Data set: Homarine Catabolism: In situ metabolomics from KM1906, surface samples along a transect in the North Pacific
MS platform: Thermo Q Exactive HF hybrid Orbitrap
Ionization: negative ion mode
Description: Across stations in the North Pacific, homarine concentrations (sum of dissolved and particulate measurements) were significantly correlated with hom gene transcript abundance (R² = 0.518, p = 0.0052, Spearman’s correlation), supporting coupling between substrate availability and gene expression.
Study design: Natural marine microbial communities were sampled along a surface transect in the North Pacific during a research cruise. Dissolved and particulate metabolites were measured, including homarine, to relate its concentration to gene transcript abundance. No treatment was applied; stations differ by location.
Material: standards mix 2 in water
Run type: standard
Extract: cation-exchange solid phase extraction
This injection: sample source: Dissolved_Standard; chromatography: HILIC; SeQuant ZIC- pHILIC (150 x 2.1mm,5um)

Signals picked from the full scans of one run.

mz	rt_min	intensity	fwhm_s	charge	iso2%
94.993	0.05	6.4e5	7	-	-
283.264	0.09	6.7e6	3	-	-
255.233	0.09	5.5e6	3	-	-
72.992	0.11	1.7e6	4	-	-
88.987	0.11	4.7e5	3	-	-
61.987	0.12	1.4e7	7	-	-
85.998	0.12	2.6e6	5	-	-
66.009	0.12	2.3e6	5	-	-
100.984	0.12	8.5e5	10	-	-
228.932	0.12	5.2e5	5	-	-
162.959	0.12	4.7e5	4	-	-
188.939	0.12	4.1e5	5	-	-
294.904	0.12	3.8e5	4	-	-
146.965	0.14	1.7e6	6	-	-
80.964	0.15	1.6e6	25	-	-
88.039	0.15	1.2e6	6	-	-
106.040	0.19	1.5e6	4	-	-
83.024	0.19	5.3e5	4	-	-
109.040	0.19	4.1e5	4	-	-
116.927	0.22	1.4e6	9	-	-
135.944	0.23	4.2e5	36	-	-
211.912	0.25	4.0e5	8	-	-
61.017	0.31	5.8e5	9	-	-
116.927	0.33	1.5e6	39	-	-
194.905	0.36	4.8e5	83	-	-
212.876	0.42	3.9e5	12	-	-
212.075	0.44	3.2e8	25	1	4
210.059	0.44	1.0e6	13	-	-
141.000	0.44	8.5e5	23	-	-
205.159	0.44	4.6e5	470	-	-
148.112	0.44	4.5e5	7	-	-
211.278	0.44	3.7e5	13	-	-
212.236	0.47	5.9e5	7	-	-
61.996	0.52	1.1e6	1312	-	-
61.017	0.52	8.7e5	7	-	-
62.996	0.56	8.4e6	1314	-	-
106.040	0.60	1.3e6	9	-	-
83.024	0.60	6.8e5	6	-	-
61.017	0.75	7.4e5	12	-	-
211.912	0.75	5.8e5	17	-	-
